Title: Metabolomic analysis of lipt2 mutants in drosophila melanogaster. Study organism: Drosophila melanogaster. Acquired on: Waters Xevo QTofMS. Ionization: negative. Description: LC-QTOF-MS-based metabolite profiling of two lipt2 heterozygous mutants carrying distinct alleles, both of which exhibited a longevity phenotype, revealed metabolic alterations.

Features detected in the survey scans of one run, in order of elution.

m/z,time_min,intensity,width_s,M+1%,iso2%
253.212,14.95,1.1e1,7,-,-
874.452,14.95,9.6e0,3,-,-
212.976,14.96,8.3e0,8,-,-
307.020,14.96,8.1e0,8,-,-
328.222,14.96,6.1e0,8,-,-
143.107,14.96,5.8e0,6,-,-
126.933,14.98,6.2e0,6,-,-
157.127,14.98,6.1e0,6,-,-
439.362,14.98,6.1e0,4,-,-
125.042,14.98,5.1e0,9,-,-
731.485,14.99,1.4e1,6,-,-
680.435,14.99,4.1e0,6,-,-
262.890,15.01,1.3e1,4,-,-
101.057,15.01,6.1e0,3,-,-
227.208,15.03,1.5e1,5,-,-
212.908,15.05,1.1e1,5,-,-
126.937,15.05,6.7e0,6,-,-
182.991,15.06,1.0e1,5,-,-
60.016,15.08,5.1e0,6,-,-
105.018,15.10,8.1e0,13,-,-
87.045,15.14,6.1e0,6,-,-
179.053,15.16,1.0e1,4,-,-
105.023,15.16,8.1e0,6,-,-
311.288,15.16,8.1e0,6,-,-
125.036,15.16,6.1e0,6,-,-
137.036,15.16,4.0e0,7,-,-
194.988,15.17,1.0e1,5,-,-
508.351,15.17,9.9e0,5,-,-
113.988,15.17,9.1e0,4,-,-
228.162,15.17,7.1e0,7,-,-
262.975,15.17,7.1e0,9,-,-
102.645,15.17,6.1e0,4,-,-
659.437,15.21,8.1e0,2,-,-
197.010,15.22,1.5e1,6,-,-
60.016,15.22,6.1e0,8,-,-
579.397,15.22,6.1e0,3,-,-
307.014,15.23,9.1e0,9,-,-
223.017,15.23,6.1e0,6,-,-
231.870,15.24,8.1e0,6,-,-
91.001,15.26,1.3e1,15,-,-
156.999,15.26,1.2e1,8,-,-
212.977,15.26,8.1e0,6,-,-
535.382,15.26,5.1e0,8,-,-
401.132,15.26,3.0e0,6,-,-
356.250,15.27,5.1e0,6,-,-
75.004,15.27,3.0e0,8,-,-
553.405,15.29,9.1e0,4,-,-
234.984,15.29,7.1e0,10,-,-
302.973,15.29,7.1e0,11,-,-
316.954,15.30,1.1e1,6,-,-
195.051,15.31,4.1e0,7,-,-
515.396,15.33,1.1e1,6,-,-
98.937,15.33,1.0e1,4,-,-
800.544,15.33,9.1e0,2,-,-
309.015,15.33,6.1e0,4,-,-
110.976,15.33,4.1e0,6,-,-
115.920,15.33,3.0e0,4,-,-
114.987,15.33,3.0e0,4,-,-
84.940,15.34,4.1e0,4,-,-
168.991,15.35,7.1e0,9,-,-
101.825,15.35,3.0e0,9,-,-
856.545,15.38,1.5e1,5,-,-
521.368,15.38,1.2e1,6,-,-
844.536,15.38,9.1e0,3,-,-
194.987,15.38,8.1e0,8,-,-
212.978,15.40,8.1e0,7,-,-
148.062,15.40,6.1e0,4,-,-
128.002,15.41,1.3e1,4,-,-
223.020,15.41,1.2e1,17,-,-
460.330,15.43,1.1e1,8,-,-
197.002,15.45,1.1e1,5,-,-
248.972,15.45,1.0e1,6,-,-
105.020,15.45,9.1e0,9,-,-
387.116,15.45,8.1e0,7,-,-
227.199,15.45,7.1e0,6,-,-
285.273,15.45,4.5e0,4,-,-
771.519,15.45,3.0e0,4,-,-
102.053,15.45,3.0e0,6,-,-
412.973,15.45,3.0e0,10,-,-
803.581,15.47,9.4e0,5,-,-
84.992,15.47,7.1e0,6,-,-
87.044,15.47,5.1e0,6,-,-
171.134,15.47,4.2e0,6,-,-
114.505,15.47,4.1e0,5,-,-
282.252,15.47,4.1e0,6,-,-
156.090,15.47,2.0e0,8,-,-
260.981,15.48,6.1e0,6,-,-
280.238,15.49,1.0e1,5,-,-
104.950,15.49,4.1e0,10,-,-
702.523,15.50,5.1e0,6,-,-
128.006,15.51,1.4e1,5,-,-
627.463,15.51,2.0e0,8,-,-
117.055,15.56,6.8e0,4,-,-
179.056,15.56,6.1e0,19,-,-
339.226,15.57,1.0e1,5,-,-
262.974,15.57,1.0e1,11,-,-
75.009,15.57,7.1e0,4,-,-
277.213,15.57,5.1e0,5,-,-
316.949,15.57,4.9e0,11,-,-
168.990,15.58,7.1e0,15,-,-
114.991,15.59,7.1e0,3,-,-
61.989,15.59,3.0e0,6,-,-
756.489,15.61,1.5e1,4,-,-
102.956,15.61,8.3e0,6,-,-
82.941,15.61,4.1e0,7,-,-
115.074,15.61,4.1e0,4,-,-
209.007,15.62,1.5e1,23,-,-
182.988,15.62,1.1e1,22,-,-
87.044,15.63,4.4e0,8,-,-
162.985,15.64,3.0e0,4,-,-
451.341,15.65,9.9e0,6,-,-
113.991,15.66,8.1e0,8,-,-
309.018,15.66,7.1e0,6,-,-
104.956,15.68,4.1e0,6,-,-
124.009,15.70,3.0e0,4,-,-
173.116,15.70,2.0e0,7,-,-
479.354,15.71,1.6e1,11,-,-
68.997,15.72,8.1e0,2,-,-
896.572,15.73,1.2e1,9,-,-
401.121,15.73,3.0e0,7,-,-
82.944,15.73,2.0e0,4,-,-
135.044,15.75,8.1e0,6,-,-
121.026,15.75,7.1e0,10,-,-
115.075,15.75,7.1e0,2,-,-
872.580,15.75,5.1e0,4,-,-
143.027,15.77,1.1e1,5,-,-
790.576,15.77,9.1e0,4,-,-
84.990,15.77,7.1e0,6,-,-
60.015,15.77,6.1e0,14,-,-
877.535,15.77,4.2e0,6,-,-
702.486,15.77,4.1e0,5,-,-
60.020,15.78,8.1e0,7,-,-
105.019,15.78,7.1e0,8,-,-
831.616,15.79,8.9e0,4,-,-
715.524,15.80,9.1e0,5,-,-
157.122,15.80,5.1e0,6,-,-
83.020,15.80,5.1e0,5,-,-
98.032,15.80,2.0e0,5,-,-
125.042,15.82,1.3e1,14,-,-
688.516,15.82,1.2e1,7,-,-
351.253,15.82,9.1e0,7,-,-
115.074,15.82,6.7e0,4,-,-
75.011,15.83,2.0e0,4,-,-
451.352,15.84,1.2e1,6,-,-
466.337,15.84,9.1e0,10,-,-
729.546,15.84,8.0e0,6,-,-
257.226,15.84,3.0e0,5,-,-
114.055,15.85,6.1e0,8,-,-
87.043,15.85,4.1e0,6,-,-
725.516,15.86,1.5e1,6,-,-
307.227,15.86,1.4e1,9,-,-
309.016,15.86,1.0e1,6,-,-
234.981,15.87,1.5e1,9,-,-
711.543,15.87,1.0e1,10,-,-
97.011,15.87,7.1e0,6,-,-
370.956,15.87,6.1e0,6,-,-
121.030,15.87,6.1e0,6,-,-
115.919,15.87,4.1e0,6,-,-
137.034,15.87,3.0e0,6,-,-
68.997,15.89,7.1e0,3,-,-
181.071,15.89,6.1e0,6,-,-
507.351,15.90,1.0e1,7,-,-
114.992,15.90,6.1e0,6,-,-
118.986,15.90,5.1e0,7,-,-
339.239,15.91,7.1e0,6,-,-
105.014,15.92,8.8e0,7,-,-
277.000,15.94,9.1e0,6,-,-
168.987,15.96,9.1e0,5,-,-
291.014,15.97,9.1e0,8,-,-
75.015,15.97,3.0e0,6,-,-
200.174,15.98,9.1e0,3,-,-
879.525,15.98,8.1e0,3,-,-
126.936,15.98,7.7e0,19,-,-
111.031,15.98,5.8e0,4,-,-
827.597,15.98,2.8e0,8,-,-
636.565,15.99,1.0e1,4,-,-
898.574,15.99,8.1e0,5,-,-
339.232,15.99,6.1e0,7,-,-
84.995,16.00,9.1e0,6,-,-
898.595,16.00,7.1e0,4,-,-
725.545,16.01,6.1e0,8,-,-
293.178,16.01,4.1e0,6,-,-
148.061,16.03,7.1e0,5,-,-
241.214,16.03,3.0e0,6,-,-
166.996,16.04,1.1e1,5,-,-
253.220,16.04,9.1e0,10,-,-
307.014,16.05,1.4e1,4,-,-
831.602,16.05,1.2e1,10,-,-
351.254,16.05,1.1e1,5,-,-
727.546,16.05,1.0e1,9,-,-
121.030,16.05,8.1e0,6,-,-
301.232,16.05,7.1e0,5,-,-
113.467,16.05,2.0e0,6,-,-
132.157,16.06,3.0e0,5,-,-
574.906,16.10,3.0e0,7,-,-
238.934,16.10,3.0e0,14,-,-
98.939,16.11,1.4e1,22,-,-
452.345,16.11,6.1e0,7,-,-
115.076,16.11,4.1e0,5,-,-
168.985,16.12,1.5e1,6,-,-
